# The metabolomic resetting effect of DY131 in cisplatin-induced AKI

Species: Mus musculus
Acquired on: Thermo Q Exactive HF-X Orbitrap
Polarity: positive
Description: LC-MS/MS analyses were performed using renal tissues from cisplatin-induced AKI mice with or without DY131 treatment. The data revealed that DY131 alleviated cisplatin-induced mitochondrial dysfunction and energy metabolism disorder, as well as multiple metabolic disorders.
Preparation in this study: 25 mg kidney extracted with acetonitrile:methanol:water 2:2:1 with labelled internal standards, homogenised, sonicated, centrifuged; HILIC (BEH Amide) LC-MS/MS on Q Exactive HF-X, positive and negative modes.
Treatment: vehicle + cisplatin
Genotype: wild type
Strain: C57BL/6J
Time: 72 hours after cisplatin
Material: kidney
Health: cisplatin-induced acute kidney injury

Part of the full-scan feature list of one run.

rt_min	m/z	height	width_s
10.10	304.1	6.1e3	26
10.12	191.2	4.7e4	23
10.12	203.0	4.7e3	9
10.13	121.1	1.6e4	85
10.13	235.1	8.7e3	9
10.15	177.1	6.0e4	30
10.15	134.1	2.7e4	32
10.15	420.3	8.6e3	18
10.17	225.2	6.3e4	18
10.17	402.1	7.6e3	24
10.17	230.2	6.0e3	8
10.18	334.1	6.2e3	28
10.18	433.3	5.6e3	14
10.20	310.2	5.2e4	25
10.20	265.1	3.0e4	24
10.20	324.1	1.1e4	87
10.20	290.1	8.4e3	13
10.20	282.2	5.3e3	8
10.23	197.2	1.9e4	14
10.25	199.2	3.2e4	16
10.25	234.2	6.4e3	29
10.25	201.1	4.7e3	8
10.25	75.0	4.4e3	8
10.26	302.1	1.3e4	26
10.26	217.1	9.4e3	23
10.26	223.2	7.5e3	12
10.26	218.1	6.1e3	23
10.26	304.2	5.0e3	5
10.28	386.1	2.9e4	61
10.28	250.2	1.2e4	10
10.28	329.2	1.1e4	5
10.28	251.2	8.3e3	25
10.28	244.9	6.6e3	25
10.30	288.1	3.4e4	43
10.30	323.2	1.1e4	10
10.30	229.2	5.3e3	9
10.31	106.1	4.1e4	32
10.31	105.1	1.4e4	20
10.31	360.1	9.3e3	15
10.31	235.2	7.1e3	28
10.31	82.1	6.3e3	20
10.31	76.1	4.8e3	4
10.33	212.2	4.3e4	8
10.33	287.1	7.0e3	13
10.33	332.1	5.2e3	9
10.33	435.2	4.8e3	10
10.35	97.1	1.1e5	4
10.35	247.1	1.3e4	15
10.35	315.1	1.3e4	32
10.35	239.1	1.0e4	4
10.35	203.0	4.1e3	8
10.36	279.2	7.5e3	65
10.36	267.1	4.7e3	6
10.36	297.1	4.0e3	8
10.38	248.1	6.4e3	19
10.38	75.0	5.1e3	9
10.40	173.1	1.6e4	6
10.40	253.2	9.6e3	17
10.41	239.1	1.3e4	17
10.41	303.0	5.1e3	13
10.45	74.1	2.3e4	11
10.45	686.2	4.5e3	15
10.46	197.2	1.2e4	8
10.46	297.2	3.9e3	7
10.48	346.9	8.8e3	54
10.48	230.2	6.3e3	15
10.48	329.2	6.2e3	10
10.48	338.2	5.3e3	9
10.48	304.1	4.8e3	4
10.51	208.2	1.9e5	5
10.51	256.3	8.1e4	13
10.51	166.1	2.3e4	11
10.51	173.1	1.5e4	9
10.51	196.2	1.3e4	34
10.51	229.1	5.1e3	13
10.51	232.1	3.9e3	8
10.53	212.2	4.4e4	10
10.53	265.1	2.3e4	8
10.53	247.1	1.6e4	6
10.53	229.2	5.4e3	7
10.56	182.1	2.0e4	9
10.56	346.1	1.2e4	12
10.56	269.1	6.9e3	25
10.58	199.2	3.2e4	4
10.58	323.2	5.9e3	9
10.60	208.2	1.7e5	8
10.60	198.1	9.5e3	6
10.61	74.1	2.2e4	12
10.61	157.1	1.2e4	11
10.65	758.6	3.5e5	4
10.65	782.6	3.2e5	5
10.65	760.6	1.3e5	9
10.65	810.6	9.5e4	10
10.65	182.1	1.9e4	8
10.65	900.8	1.1e4	14
10.65	216.1	5.1e3	9
10.66	140.1	7.3e4	36
10.68	161.1	1.0e4	11
10.68	145.1	6.3e3	12
10.68	307.1	3.7e3	7
